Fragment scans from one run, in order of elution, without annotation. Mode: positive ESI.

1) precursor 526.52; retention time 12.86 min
511.168 Th / 238
508.261 Th / 855
495.357 Th / 273
494.568 Th / 194
493.820 Th / 248
482.039 Th / 181
452.220 Th / 243
445.455 Th / 193
409.853 Th / 261
365.185 Th / 999

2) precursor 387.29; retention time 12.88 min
377.767 Th / 138
369.140 Th / 207
361.712 Th / 72
354.985 Th / 59
327.079 Th / 59
274.197 Th / 250
264.004 Th / 182
187.982 Th / 69
160.123 Th / 151
114.089 Th / 999

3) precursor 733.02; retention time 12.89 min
715.320 Th / 455
714.176 Th / 780
700.272 Th / 194
668.342 Th / 190
618.432 Th / 186
600.209 Th / 544
572.402 Th / 615
525.340 Th / 171
442.210 Th / 999
441.154 Th / 817

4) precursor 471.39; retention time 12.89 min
462.239 Th / 99
455.393 Th / 712
453.061 Th / 93
439.365 Th / 492
372.200 Th / 113
347.095 Th / 353
331.084 Th / 122
330.064 Th / 999
240.938 Th / 61
170.060 Th / 112

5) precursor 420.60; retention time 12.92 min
411.386 Th / 340
404.892 Th / 540
404.232 Th / 999
402.305 Th / 282
393.314 Th / 285
388.472 Th / 751
259.087 Th / 345
242.069 Th / 849
187.976 Th / 622
170.106 Th / 398

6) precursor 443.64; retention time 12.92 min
434.064 Th / 398
427.464 Th / 817
426.476 Th / 315
410.987 Th / 412
402.417 Th / 152
393.472 Th / 999
304.967 Th / 235
287.998 Th / 270
188.043 Th / 426
170.071 Th / 298

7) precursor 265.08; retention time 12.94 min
257.112 Th / 314
247.985 Th / 323
247.138 Th / 999
239.727 Th / 562
233.043 Th / 603
219.267 Th / 308
214.886 Th / 531
208.773 Th / 357
208.073 Th / 808
207.123 Th / 625

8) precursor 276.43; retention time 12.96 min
259.165 Th / 999
258.144 Th / 572
248.208 Th / 225
245.151 Th / 228
244.149 Th / 181
233.229 Th / 138
231.261 Th / 140
230.203 Th / 191
222.279 Th / 118
97.886 Th / 200

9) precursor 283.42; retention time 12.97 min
265.212 Th / 999
253.135 Th / 398
251.076 Th / 972
250.002 Th / 148
247.155 Th / 505
241.305 Th / 290
223.164 Th / 622
213.090 Th / 166
169.029 Th / 182
149.056 Th / 161

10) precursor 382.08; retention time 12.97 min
364.369 Th / 752
363.196 Th / 733
357.662 Th / 331
350.260 Th / 456
346.163 Th / 999
332.892 Th / 269
317.189 Th / 223
302.884 Th / 283
268.189 Th / 360
267.030 Th / 561

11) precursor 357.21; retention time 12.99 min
341.892 Th / 38
339.110 Th / 62
330.683 Th / 32
325.228 Th / 97
321.337 Th / 56
227.994 Th / 649
200.146 Th / 54
129.961 Th / 999
112.957 Th / 290
111.983 Th / 31

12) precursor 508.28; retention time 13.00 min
490.077 Th / 519
477.366 Th / 226
472.240 Th / 276
449.352 Th / 191
429.053 Th / 221
427.404 Th / 187
426.134 Th / 407
385.904 Th / 999
362.269 Th / 314
348.052 Th / 224

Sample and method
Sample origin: Hyalidium penicilliforme
MS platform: LTQ Advantage Max spectrometer
Method: LTQ Advantage Max
Study: Cyanobacteria, Hyalidium penicilliforme
